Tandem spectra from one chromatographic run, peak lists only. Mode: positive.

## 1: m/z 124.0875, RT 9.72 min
mz_array <- c(105.953, 124.087)
intensity_array <- c(46, 999)

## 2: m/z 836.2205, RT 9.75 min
mz_array <- c(125.073, 149.048, 178.987, 194.993, 207.030, 223.040, 223.068, 239.097, 250.980, 265.015, 266.019, 281.059, 282.054, 285.006, 286.016, 297.078, 299.069, 341.012, 355.076, 356.069, 359.023, 360.009, 371.101, 372.095, 373.097, 445.119, 446.135, 447.105, 448.101, 808.012, 819.615, 832.851, 834.065, 834.128, 834.203, 836.225)
intensity_array <- c(270, 120, 130, 152, 268, 141, 479, 116, 127, 104, 132, 157, 289, 217, 104, 120, 248, 277, 999, 416, 104, 116, 872, 352, 180, 252, 115, 106, 150, 130, 129, 104, 113, 125, 285, 430)

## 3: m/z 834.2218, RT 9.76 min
mz_array <- c(221.086, 223.062, 223.085, 224.061, 225.037, 265.017, 266.026, 267.995, 269.981, 279.159, 281.050, 285.001, 285.072, 297.080, 298.082, 299.061, 303.051, 323.075, 326.966, 341.049, 355.072, 356.072, 357.077, 371.095, 372.106, 373.084, 375.078, 401.979, 409.359, 429.089, 445.115, 447.104, 448.148, 503.100, 530.416, 830.636)
intensity_array <- c(158, 154, 110, 111, 187, 205, 117, 93, 97, 110, 472, 132, 152, 369, 177, 346, 88, 92, 89, 112, 999, 84, 85, 445, 316, 152, 81, 96, 104, 137, 406, 93, 117, 89, 110, 108)

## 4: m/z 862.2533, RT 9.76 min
mz_array <- c(227.018, 238.971, 239.092, 271.989, 325.049, 341.004, 343.004, 356.070, 356.380, 358.252, 371.096, 430.070, 439.343, 516.478, 578.132, 630.819, 671.945, 674.746, 858.719, 859.152, 859.221, 859.685, 860.184, 860.233, 862.249)
intensity_array <- c(67, 125, 189, 131, 148, 99, 77, 75, 32, 92, 250, 93, 56, 54, 73, 86, 45, 75, 121, 50, 179, 95, 183, 103, 999)

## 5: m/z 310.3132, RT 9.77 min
mz_array <- c(308.280, 310.310)
intensity_array <- c(210, 999)

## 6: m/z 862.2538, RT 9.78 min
mz_array <- c(169.160, 256.989, 289.002, 300.066, 355.068, 359.022, 371.094, 371.238, 372.100, 429.077, 445.122, 446.070, 503.107, 584.048, 586.522, 600.853, 603.506, 722.533, 840.664, 841.628, 859.225, 859.553, 859.753, 860.115, 862.255)
intensity_array <- c(76, 70, 108, 69, 182, 73, 136, 80, 63, 80, 71, 76, 38, 64, 73, 33, 57, 15, 62, 78, 44, 142, 56, 42, 999)

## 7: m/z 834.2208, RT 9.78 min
mz_array <- c(147.068, 168.107, 208.038, 223.066, 224.070, 233.173, 266.877, 266.997, 268.002, 281.051, 282.058, 285.008, 286.016, 297.295, 298.085, 299.059, 300.058, 326.966, 341.017, 342.993, 355.077, 356.071, 357.070, 359.029, 371.095, 372.094, 373.093, 398.271, 415.034, 429.086, 430.088, 445.110, 447.110, 449.106, 763.670, 834.225)
intensity_array <- c(85, 97, 107, 333, 93, 121, 75, 436, 119, 396, 139, 214, 68, 90, 75, 290, 70, 192, 86, 155, 664, 314, 146, 268, 236, 212, 204, 68, 79, 155, 76, 283, 100, 84, 80, 999)

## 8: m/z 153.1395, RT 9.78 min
mz_array <- c(97.100, 153.137)
intensity_array <- c(68, 999)

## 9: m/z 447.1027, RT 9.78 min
mz_array <- c(207.033, 223.060, 225.042, 359.029, 360.015, 361.023, 361.071, 405.083, 429.087, 430.089, 430.167, 431.098, 444.334, 445.221)
intensity_array <- c(90, 360, 220, 650, 172, 265, 177, 135, 999, 228, 118, 115, 110, 101)

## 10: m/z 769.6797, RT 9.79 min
mz_array <- c(125.083, 164.990, 179.002, 179.999, 180.035, 180.981, 194.997, 196.988, 207.035, 211.988, 213.002, 218.113, 229.001, 230.009, 236.061, 267.097, 303.226, 333.306, 383.138, 417.270, 429.407, 449.294, 453.291, 475.148, 495.262, 496.280, 519.356, 608.418, 725.390, 726.381, 749.668, 765.775, 766.788, 767.602, 767.740, 769.677)
intensity_array <- c(69, 100, 147, 75, 95, 100, 290, 64, 60, 80, 148, 89, 190, 72, 96, 69, 105, 60, 63, 76, 73, 92, 41, 58, 52, 47, 70, 76, 52, 31, 73, 95, 16, 105, 32, 999)

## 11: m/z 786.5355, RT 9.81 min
mz_array <- c(123.094, 124.087, 125.082, 327.077, 383.134, 439.201, 495.260, 496.270, 551.328, 552.336, 607.392, 608.397, 663.451, 664.457, 665.456)
intensity_array <- c(99, 999, 350, 69, 46, 188, 185, 39, 144, 63, 213, 30, 383, 140, 72)

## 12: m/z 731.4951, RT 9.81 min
mz_array <- c(171.015, 327.077, 384.152, 439.204, 440.207, 495.254, 496.262, 497.273, 551.335, 552.331, 607.392, 609.403, 640.406, 663.462, 663.558, 664.451, 686.437, 687.319, 687.450, 688.435, 689.439, 691.913, 692.461, 727.475, 728.448, 729.463, 731.491)
intensity_array <- c(77, 324, 37, 110, 186, 206, 45, 43, 92, 88, 280, 73, 34, 195, 51, 82, 400, 39, 599, 328, 39, 88, 29, 24, 37, 40, 999)

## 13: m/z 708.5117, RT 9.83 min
mz_array <- c(251.046, 327.077, 328.078, 363.169, 383.138, 384.139, 385.139, 439.202, 440.204, 495.262, 496.263, 497.263, 551.327, 552.328, 553.332, 607.386, 608.393, 609.392, 663.448, 664.451, 665.460, 708.511)
intensity_array <- c(27, 242, 52, 24, 250, 89, 27, 650, 131, 770, 199, 40, 481, 209, 44, 496, 243, 50, 753, 388, 119, 999)

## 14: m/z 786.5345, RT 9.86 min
mz_array <- c(122.094, 123.092, 124.086, 125.082, 127.088, 383.143, 439.205, 440.199, 495.257, 496.266, 551.322, 552.331, 607.386, 608.388, 663.447, 664.450, 786.525)
intensity_array <- c(35, 146, 999, 231, 33, 37, 67, 31, 114, 78, 127, 38, 98, 50, 363, 159, 99)

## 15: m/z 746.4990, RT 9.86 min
mz_array <- c(80.052, 83.059, 84.047, 84.063, 85.077, 87.052, 225.008, 266.009, 315.303, 327.073, 328.084, 383.143, 439.203, 440.192, 495.258, 498.272, 551.340, 552.326, 553.320, 607.377, 607.509, 608.378, 655.557, 663.454, 664.455, 665.450, 666.437, 687.436, 716.627, 728.979, 732.791, 743.488)
intensity_array <- c(87, 355, 205, 79, 77, 151, 43, 88, 97, 349, 70, 178, 320, 126, 573, 39, 208, 184, 68, 304, 127, 37, 95, 999, 862, 65, 41, 85, 71, 41, 43, 55)

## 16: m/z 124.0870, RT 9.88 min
mz_array <- c(123.089, 123.962, 124.037, 124.087)
intensity_array <- c(159, 274, 53, 999)

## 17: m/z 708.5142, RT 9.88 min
mz_array <- c(97.103, 251.041, 327.074, 328.093, 358.063, 364.174, 383.139, 384.148, 427.437, 439.204, 439.962, 440.198, 441.209, 467.982, 495.263, 496.263, 498.270, 551.331, 552.332, 553.332, 607.387, 607.473, 608.387, 610.391, 663.448, 664.458, 665.450, 666.476, 708.510)
intensity_array <- c(32, 61, 112, 27, 23, 28, 158, 26, 23, 342, 20, 31, 43, 22, 495, 255, 33, 336, 184, 90, 596, 23, 204, 22, 673, 324, 36, 25, 999)

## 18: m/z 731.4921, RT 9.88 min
mz_array <- c(82.073, 313.212, 327.071, 356.065, 383.141, 439.200, 446.109, 552.323, 609.386, 663.453, 664.471, 685.442, 686.436, 687.433, 688.429, 723.260, 728.449, 728.573, 729.749, 731.487)
intensity_array <- c(77, 121, 117, 77, 88, 484, 191, 119, 73, 262, 174, 29, 337, 343, 132, 92, 141, 77, 64, 999)

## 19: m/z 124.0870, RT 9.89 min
mz_array <- c(105.956, 124.088)
intensity_array <- c(37, 999)

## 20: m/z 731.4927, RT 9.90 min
mz_array <- c(213.158, 257.076, 437.270, 439.198, 441.217, 480.358, 497.274, 633.462, 656.716, 686.432, 687.399, 687.448, 688.454, 711.673, 715.698, 716.386, 728.675, 729.494, 729.553, 729.667, 729.702)
intensity_array <- c(299, 326, 299, 353, 523, 230, 523, 176, 240, 999, 107, 860, 246, 240, 422, 464, 320, 336, 203, 192, 117)

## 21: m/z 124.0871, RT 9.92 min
mz_array <- c(108.069, 124.087)
intensity_array <- c(17, 999)

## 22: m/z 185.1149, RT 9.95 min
mz_array <- c(161.974, 163.965, 168.081, 185.114)
intensity_array <- c(265, 111, 164, 999)

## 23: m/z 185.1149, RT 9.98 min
mz_array <- c(84.958, 97.970, 98.963, 99.968, 100.965, 114.958, 116.971, 117.980, 118.966, 118.984, 119.973, 121.967, 126.965, 126.977, 127.973, 139.987, 140.996, 141.941, 141.956, 141.981, 142.160, 142.994, 143.078, 143.932, 143.957, 144.952, 144.961, 145.955, 148.991, 160.965, 161.970, 164.003, 177.968, 179.986, 180.988, 181.944)
intensity_array <- c(50, 45, 33, 157, 44, 59, 98, 647, 37, 106, 84, 66, 53, 48, 106, 95, 279, 42, 47, 37, 48, 44, 46, 51, 999, 42, 40, 63, 36, 34, 659, 51, 42, 178, 84, 45)

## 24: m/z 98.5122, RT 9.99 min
mz_array <- c(77.002, 77.998, 78.997, 83.996, 87.004, 88.003, 90.949, 96.010, 97.009)
intensity_array <- c(51, 280, 74, 135, 999, 158, 86, 168, 175)

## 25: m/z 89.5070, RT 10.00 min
mz_array <- c(77.998, 82.997, 83.993, 84.947, 86.008, 87.004, 88.004)
intensity_array <- c(153, 47, 32, 30, 35, 999, 92)

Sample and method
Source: Homo sapiens
Acquired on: maXis
Clinical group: severe dental caries
Material: saliva
Extract: methanol-water (4:1)
Method: C18 reverse phase, ESI positive, maXis
Dentition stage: Primary
Data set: Children Saliva
